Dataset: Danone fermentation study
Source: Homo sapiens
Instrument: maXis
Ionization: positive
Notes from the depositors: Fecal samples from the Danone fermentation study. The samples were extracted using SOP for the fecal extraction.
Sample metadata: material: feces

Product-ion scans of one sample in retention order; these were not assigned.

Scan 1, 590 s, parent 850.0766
peaks <- data.frame(Mz = c(850.076, 847.602, 847.086, 848.101, 87.044, 157.120, 846.610, 681.544, 827.076, 846.912),
  height = c(1.00, 0.45, 0.26, 0.23, 0.12, 0.11, 0.09, 0.08, 0.08, 0.08))

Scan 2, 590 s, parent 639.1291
peaks <- data.frame(Mz = c(438.284, 117.092, 447.297, 409.268, 389.251, 81.030, 273.188, 505.333, 247.830, 496.333),
  height = c(1.00, 0.80, 0.74, 0.60, 0.57, 0.53, 0.50, 0.49, 0.49, 0.46))

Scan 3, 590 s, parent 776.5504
peaks <- data.frame(Mz = c(175.134, 438.292, 496.327, 117.092, 331.209, 389.256, 467.309, 247.828, 99.080, 554.365),
  height = c(1.00, 0.79, 0.78, 0.75, 0.72, 0.58, 0.57, 0.56, 0.55, 0.55))

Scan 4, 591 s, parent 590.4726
peaks <- data.frame(Mz = c(590.474, 587.548, 588.552, 142.936, 588.890, 588.506, 588.453, 310.305, 588.400, 587.469),
  height = c(1.00, 0.70, 0.51, 0.25, 0.20, 0.16, 0.16, 0.15, 0.15, 0.14))

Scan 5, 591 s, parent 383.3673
peaks <- data.frame(Mz = c(383.367, 83.082, 135.114, 87.041, 85.101, 125.128, 109.098, 111.113, 149.137, 381.255),
  height = c(1.00, 0.69, 0.54, 0.40, 0.36, 0.35, 0.34, 0.26, 0.26, 0.26))

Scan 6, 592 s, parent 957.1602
peaks <- data.frame(Mz = c(957.164, 795.542, 937.141, 679.461, 621.420, 389.251, 87.043, 853.584, 563.379, 737.507),
  height = c(1.00, 0.59, 0.57, 0.53, 0.53, 0.50, 0.50, 0.50, 0.48, 0.48))

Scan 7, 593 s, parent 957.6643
peaks <- data.frame(Mz = c(957.664, 937.138, 563.378, 87.042, 679.458, 737.504, 621.419, 505.334, 936.637, 795.542),
  height = c(1.00, 0.65, 0.63, 0.63, 0.58, 0.46, 0.45, 0.43, 0.41, 0.35))

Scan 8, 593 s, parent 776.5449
peaks <- data.frame(Mz = c(117.090, 409.269, 175.131, 467.308, 525.359, 447.296, 554.378, 101.095, 87.044, 273.189),
  height = c(1.00, 0.80, 0.78, 0.67, 0.52, 0.48, 0.40, 0.39, 0.38, 0.38))

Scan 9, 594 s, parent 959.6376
peaks <- data.frame(Mz = c(959.641, 957.667, 957.164, 621.417, 937.144, 87.042, 956.208, 679.459, 737.504, 936.638),
  height = c(1.00, 0.28, 0.27, 0.07, 0.07, 0.07, 0.06, 0.06, 0.06, 0.06))

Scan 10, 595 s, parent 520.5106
peaks <- data.frame(Mz = c(264.267, 520.512, 282.276, 265.270, 517.337, 502.499, 252.263, 490.508, 491.495, 518.363),
  height = c(1.00, 0.59, 0.18, 0.15, 0.07, 0.07, 0.05, 0.04, 0.03, 0.03))

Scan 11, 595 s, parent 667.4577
peaks <- data.frame(Mz = c(667.455, 365.137, 664.452, 81.030, 247.831, 505.338, 665.463, 305.202, 325.212, 282.277),
  height = c(1.00, 0.11, 0.10, 0.08, 0.08, 0.06, 0.06, 0.06, 0.05, 0.05))

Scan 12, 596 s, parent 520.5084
peaks <- data.frame(Mz = c(264.268, 520.510, 265.269, 282.275, 502.495, 252.269, 517.365, 518.332, 283.285, 503.500),
  height = c(1.00, 0.52, 0.18, 0.15, 0.08, 0.07, 0.06, 0.06, 0.03, 0.03))

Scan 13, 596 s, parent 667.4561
peaks <- data.frame(Mz = c(667.457, 117.090, 387.249, 665.797, 365.138, 267.176, 661.450, 447.285, 81.029, 186.121),
  height = c(1.00, 0.09, 0.08, 0.06, 0.05, 0.05, 0.04, 0.04, 0.03, 0.03))

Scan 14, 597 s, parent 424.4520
peaks <- data.frame(Mz = c(424.453, 200.203, 228.232, 180.990, 367.202, 422.236, 335.415, 184.945, 380.846, 389.812),
  height = c(1.00, 0.04, 0.03, 0.02, 0.02, 0.02, 0.01, 0.01, 0.01, 0.01))

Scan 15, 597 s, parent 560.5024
peaks <- data.frame(Mz = c(560.504, 515.324, 546.516, 557.325, 557.447, 282.281, 516.126, 153.018, 198.993, 279.203),
  height = c(1.00, 0.06, 0.04, 0.03, 0.03, 0.03, 0.03, 0.03, 0.02, 0.02))

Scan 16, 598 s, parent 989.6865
peaks <- data.frame(Mz = c(989.686, 987.708, 987.210, 986.693, 986.204, 679.453, 737.500, 563.379, 117.090, 505.331),
  height = c(1.00, 0.20, 0.19, 0.06, 0.03, 0.03, 0.02, 0.02, 0.02, 0.02))

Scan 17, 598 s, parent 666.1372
peaks <- data.frame(Mz = c(186.123, 447.293, 621.419, 117.089, 563.379, 115.073, 663.458, 247.828, 305.876, 666.134),
  height = c(1.00, 0.99, 0.72, 0.68, 0.54, 0.53, 0.51, 0.49, 0.47, 0.46))

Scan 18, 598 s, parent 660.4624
peaks <- data.frame(Mz = c(657.440, 657.774, 117.090, 81.030, 658.114, 273.185, 658.439, 233.177, 657.371, 496.327),
  height = c(1.00, 0.87, 0.56, 0.50, 0.46, 0.44, 0.37, 0.32, 0.32, 0.30))

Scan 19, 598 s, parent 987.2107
peaks <- data.frame(Mz = c(987.209, 117.089, 737.502, 679.456, 985.229, 621.418, 795.548, 853.587, 505.341, 175.135),
  height = c(1.00, 0.60, 0.23, 0.22, 0.21, 0.19, 0.19, 0.18, 0.18, 0.17))

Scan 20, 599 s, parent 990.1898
peaks <- data.frame(Mz = c(990.189, 988.675, 987.709, 987.208, 988.213, 986.696, 795.542, 986.192, 117.091, 99.079),
  height = c(1.00, 0.20, 0.20, 0.17, 0.12, 0.04, 0.03, 0.03, 0.02, 0.02))

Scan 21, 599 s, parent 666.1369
peaks <- data.frame(Mz = c(117.089, 215.143, 666.140, 447.294, 247.827, 175.132, 505.333, 663.467, 81.031, 186.121),
  height = c(1.00, 0.77, 0.67, 0.65, 0.65, 0.64, 0.62, 0.60, 0.56, 0.50))

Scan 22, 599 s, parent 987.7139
peaks <- data.frame(Mz = c(987.709, 679.456, 986.195, 117.089, 175.131, 737.502, 621.421, 157.120, 87.043, 795.545),
  height = c(1.00, 0.37, 0.31, 0.29, 0.24, 0.22, 0.21, 0.19, 0.18, 0.17))

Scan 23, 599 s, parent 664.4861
peaks <- data.frame(Mz = c(117.090, 467.305, 313.197, 99.079, 621.418, 505.336, 447.298, 409.268, 438.794, 380.745),
  height = c(1.00, 0.64, 0.62, 0.61, 0.59, 0.58, 0.57, 0.52, 0.52, 0.50))

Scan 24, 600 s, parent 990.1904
peaks <- data.frame(Mz = c(990.191, 988.682, 987.208, 987.711, 988.218, 986.201, 986.694, 621.416, 738.504, 853.588),
  height = c(1.00, 0.17, 0.14, 0.14, 0.09, 0.03, 0.03, 0.03, 0.02, 0.02))

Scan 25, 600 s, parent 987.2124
peaks <- data.frame(Mz = c(987.208, 679.467, 505.332, 737.503, 563.380, 621.420, 795.545, 853.591, 622.432, 966.169),
  height = c(1.00, 0.34, 0.28, 0.27, 0.25, 0.25, 0.23, 0.23, 0.23, 0.21))

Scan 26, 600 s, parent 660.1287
peaks <- data.frame(Mz = c(657.773, 657.449, 658.106, 175.134, 525.357, 302.214, 117.090, 244.168, 233.171, 115.075),
  height = c(1.00, 0.79, 0.53, 0.51, 0.35, 0.32, 0.32, 0.31, 0.29, 0.29))

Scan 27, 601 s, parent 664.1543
peaks <- data.frame(Mz = c(175.133, 447.293, 621.421, 505.333, 273.187, 496.330, 186.123, 267.177, 117.092, 305.870),
  height = c(1.00, 0.98, 0.96, 0.89, 0.87, 0.87, 0.86, 0.84, 0.83, 0.77))

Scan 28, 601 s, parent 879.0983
peaks <- data.frame(Mz = c(879.103, 876.118, 876.631, 877.115, 856.099, 157.121, 877.586, 99.078, 875.097, 875.980),
  height = c(1.00, 0.33, 0.23, 0.17, 0.16, 0.12, 0.07, 0.07, 0.06, 0.05))

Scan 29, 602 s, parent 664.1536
peaks <- data.frame(Mz = c(305.871, 447.293, 117.089, 215.146, 505.338, 496.333, 99.079, 563.375, 438.284, 186.125),
  height = c(1.00, 0.89, 0.78, 0.71, 0.69, 0.68, 0.67, 0.62, 0.61, 0.59))

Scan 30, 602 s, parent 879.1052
peaks <- data.frame(Mz = c(879.102, 876.629, 876.121, 877.114, 874.617, 157.121, 875.621, 856.598, 855.584, 856.099),
  height = c(1.00, 0.23, 0.19, 0.18, 0.11, 0.11, 0.06, 0.06, 0.06, 0.05))
